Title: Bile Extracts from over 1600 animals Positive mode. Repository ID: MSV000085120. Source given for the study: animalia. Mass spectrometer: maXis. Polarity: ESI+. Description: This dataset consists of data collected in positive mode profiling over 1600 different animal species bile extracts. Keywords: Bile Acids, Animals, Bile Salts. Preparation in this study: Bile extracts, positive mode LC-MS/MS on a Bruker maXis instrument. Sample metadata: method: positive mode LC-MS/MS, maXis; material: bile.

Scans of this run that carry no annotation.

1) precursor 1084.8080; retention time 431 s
strong (>30%): 695.4612 754.5347 755.5383
medium (5-30%): 146.9804 549.4866 571.4673 572.4734 696.4647 756.5419
weak (<5%): 697.4723

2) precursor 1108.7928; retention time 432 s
strong (>30%): 721.4782 780.5494 781.5527
medium (5-30%): 146.9804 184.0725 597.4851 598.4854 722.4825 754.5322 755.5397 782.5558
weak (<5%): 575.4971 695.4651 723.4886

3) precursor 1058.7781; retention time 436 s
strong (>30%): 695.4629 754.5347 755.5365
medium (5-30%): 146.9799 549.4826 571.4696 572.4728 696.4645 756.5396
weak (<5%): 697.4816 780.5457

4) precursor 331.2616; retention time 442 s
strong (>30%): 105.0639 119.0822 121.1002 133.0990 135.1137 145.1004 147.1125 149.1306 161.1301 175.1474 189.1621 203.1769 331.2653
medium (5-30%): 95.0827 107.0836 109.1001 123.1156 131.0777 159.1181 161.0966 163.1451 171.1161 173.1310 187.1496 201.1608 221.1525 247.1701 249.1837

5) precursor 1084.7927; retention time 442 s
strong (>30%): 695.4607 754.5330 755.5352
medium (5-30%): 146.9801 549.4896 571.4683 572.4734 696.4624 756.5433
weak (<5%): 780.5494

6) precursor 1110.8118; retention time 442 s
strong (>30%): 780.5522 781.5511
medium (5-30%): 146.9792 184.0727 575.5025 597.4815 598.4919 721.4785 722.4815 754.5353 782.5609
weak (<5%): 695.4662 723.4625 732.5502 755.5384 783.5582

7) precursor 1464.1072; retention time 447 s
strong (>30%): 184.0719 732.5520 733.5544 1464.1102
medium (5-30%): 185.0768 706.5374 707.5377 734.5624 758.5703 759.5698
weak (<5%): 733.4241 746.5757 780.5477

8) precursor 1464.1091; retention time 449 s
strong (>30%): 184.0726 732.5524 733.5561 1464.1021
medium (5-30%): 185.0761 706.5329 734.5561 758.5676 759.5759 760.5784
weak (<5%): 707.5275 720.5525 730.5378 746.5754 754.5265

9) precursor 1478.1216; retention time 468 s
strong (>30%): 184.0723 732.5536 746.5656 1478.1251
medium (5-30%): 720.5580 721.5386 733.5512 734.5553 747.5731 758.5693 759.5751 760.5904
weak (<5%): 185.0730 721.5886 731.6121 746.4635 772.5927 784.5881 806.5577

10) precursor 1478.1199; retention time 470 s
strong (>30%): 184.0727 732.5566 746.5630 1478.1267
medium (5-30%): 720.5518 721.5579 733.5540 747.5679 758.5719 759.5609
weak (<5%): 184.0148 185.0748 706.5381 707.5477 734.5641 746.4580 754.5279 1476.1041

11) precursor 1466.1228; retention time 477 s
strong (>30%): 184.0720 734.5676 735.5737 1466.1294
medium (5-30%): 185.0757 732.5561 733.5614 736.5765 746.5685 747.5795 748.5821 1464.1212
weak (<5%): 720.5446 760.5814

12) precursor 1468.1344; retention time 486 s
strong (>30%): 184.0718 734.5702 735.5750 1468.1403
medium (5-30%): 185.0761 732.5551 736.5753 1466.1301
weak (<5%): 706.5427 733.5608 746.5704 748.5818 756.5488 760.5892

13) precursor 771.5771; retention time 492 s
strong (>30%): 184.0719
medium (5-30%): 146.9801 185.0763 599.4991 627.5317 628.5353 723.4926 756.5513 760.5847 768.5515
weak (<5%): 341.3012 724.5018 757.5547 761.5895 769.5511

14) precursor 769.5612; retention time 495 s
strong (>30%): 184.0726
medium (5-30%): 146.9807 599.5020 627.5315 628.5378 709.4744 723.4926 756.5519 760.5838
weak (<5%): 185.0750 341.3030 577.5203 585.4830 600.5020 697.4711 724.4986 757.5598 761.5915 769.5564

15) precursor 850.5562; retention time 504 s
strong (>30%): 146.9799 184.0755 599.5027 723.4903 782.5663 783.5673
medium (5-30%): 147.9797 467.2570 577.5172 578.5457 599.4411 600.5021 724.4135 724.4951 782.4322 783.4901 784.5605 784.5955
weak (<5%): 123.1186 147.0228 164.9573 578.5092 601.4913 721.4439 723.2735 725.5214 725.5668 785.5626

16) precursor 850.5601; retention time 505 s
strong (>30%): 146.9794 184.0731 599.5060 723.4896 782.5696 783.5643
medium (5-30%): 164.9903 467.2524 577.5175 578.5177 599.4216 600.5079 601.4866 723.4390 724.4742 724.5015 725.5093 784.5173 784.5493 784.5908
weak (<5%): 337.2040 526.3330 575.5155 600.4390 668.4918 723.3561 781.5698 782.4404

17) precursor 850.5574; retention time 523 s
strong (>30%): 146.9802 599.5029 723.4918 724.5001 782.5635 783.5704
medium (5-30%): 164.9955 184.0729 577.5178 578.5127 600.5112 601.5035 725.4826 784.5613
weak (<5%): 121.0982 266.2459 441.2433 467.2491 468.2587 599.3395 600.3986 723.2503 723.3597 782.3648

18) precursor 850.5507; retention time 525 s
strong (>30%): 146.9801 599.4949 723.4897 782.5637 783.5716
medium (5-30%): 184.0728 577.5253 578.5128 600.4998 724.4999 725.4962 783.4236 783.4733 784.5714
weak (<5%): 164.9831 185.0861 467.2511 478.3296 599.3894 601.5062 723.3044 782.3353 782.3915

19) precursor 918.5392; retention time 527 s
strong (>30%): 146.9800 599.5002 723.4941 782.5610 783.5733
medium (5-30%): 184.0725 467.2330 577.5112 578.5076 599.4469 600.4932 601.4730 724.4982 725.4799 725.5525 782.4100 783.4263 783.5023 784.5812
weak (<5%): 117.0922 220.9863 527.3021 577.4393 723.2901 724.4089 782.3070 782.3582 785.5628

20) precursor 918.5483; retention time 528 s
strong (>30%): 146.9800 599.5021 723.4948 782.5591 783.5726
medium (5-30%): 164.9941 184.0670 250.0358 325.0009 577.5187 578.5298 579.5378 599.3531 600.5041 602.4488 724.4958 725.4873 782.4186 782.4705 784.5466 785.5272

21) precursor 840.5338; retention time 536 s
strong (>30%): 146.9823 184.0716 723.4960 782.5630 783.5754
medium (5-30%): 147.9864 185.0449 467.2390 577.4490 577.5246 599.5105 600.4803 601.5084 654.6458 724.4952 725.5126 778.6003 779.5651 779.6318 781.5089 782.4186 783.4808 784.5118 784.5678 790.5179 837.6967 838.6633 840.5341

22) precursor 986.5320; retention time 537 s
strong (>30%): 146.9815 782.5667 783.5745
medium (5-30%): 184.0721 578.5195 599.4741 599.5097 600.4749 600.5017 723.4941 724.5048 725.4995 757.5749 782.3076 782.4062 784.5661 789.9575 808.5693 851.5928 919.6075

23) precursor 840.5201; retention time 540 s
strong (>30%): 146.9808 184.0736 599.4948 723.4924 782.5742 783.5692
medium (5-30%): 147.9878 185.0713 186.0787 577.5167 578.5240 599.4394 600.5126 654.6096 724.5072 756.5326 782.4420 784.5794 840.5162
weak (<5%): 225.2234 319.2720 467.2599 601.5054 725.4982 757.5635 780.5211 781.5992 783.4246

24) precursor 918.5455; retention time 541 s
strong (>30%): 146.9801 599.4991 723.4945 782.5665 783.5703
medium (5-30%): 184.0678 577.5079 578.5192 599.4214 600.5045 601.5184 723.4011 724.4938 725.4910 782.4298 783.4663 784.5705
weak (<5%): 147.9883 467.2494 578.4732 579.5252 599.3565 600.4250 724.4240 783.6624

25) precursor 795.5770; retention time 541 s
strong (>30%): 184.0729 782.5675
medium (5-30%): 146.9800 165.0016 185.0762 599.4993 625.5107 626.5118 653.5462 666.4946 723.4931 724.5049 725.5795 749.5049 783.5085 783.5706
weak (<5%): 164.0087 577.5243 603.5388 724.4565 726.5408 735.4796 750.4892 750.5269 760.5826 783.4424 784.5613 792.5753

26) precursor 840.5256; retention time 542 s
strong (>30%): 146.9805 184.0732 599.5018 723.4774 782.5715 783.5745
medium (5-30%): 95.0824 104.1067 148.9839 164.9924 185.0611 185.0827 419.2549 467.2514 577.5134 597.4843 599.4021 600.4892 601.5392 724.5012 725.5093 778.6098 782.3813 783.4783 784.5565 785.5388
weak (<5%): 504.3346 757.5676

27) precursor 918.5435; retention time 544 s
strong (>30%): 146.9801 599.4998 723.4943 782.5662 783.5758
medium (5-30%): 526.3314 577.5129 578.5325 599.4042 600.5064 724.4168 724.5063 725.4860 782.4427 784.5825
weak (<5%): 184.0731 578.4771 579.5202 601.4990 723.3862 782.3319

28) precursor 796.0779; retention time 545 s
strong (>30%): 146.9797 184.0724 782.5666
medium (5-30%): 185.0796 599.4969 600.5048 603.5390 612.5167 625.4902 626.5209 723.5011 725.5577 735.5082 749.5139 750.5135 783.5750 784.5812 792.5432 794.5683
weak (<5%): 162.9571 164.0027 459.2388 629.5410 652.5551 666.4998 724.4974 773.5056 783.5029

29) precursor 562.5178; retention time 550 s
strong (>30%): 264.2639
medium (5-30%): 252.2636 262.2309 262.2573 263.2626 265.2767 282.2701 559.4804 560.5138
weak (<5%): 176.0621

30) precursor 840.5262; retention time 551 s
strong (>30%): 146.9798 184.0725 599.4993 723.4921 782.5649 783.5646 837.1992 838.1900
medium (5-30%): 164.9927 185.0769 319.2170 577.4272 577.4950 577.5238 578.5226 600.5015 724.4370 724.5082 756.5406 781.5453 782.4448 783.4393 784.4794 784.5682 785.5287 785.5764 837.1008 838.0518
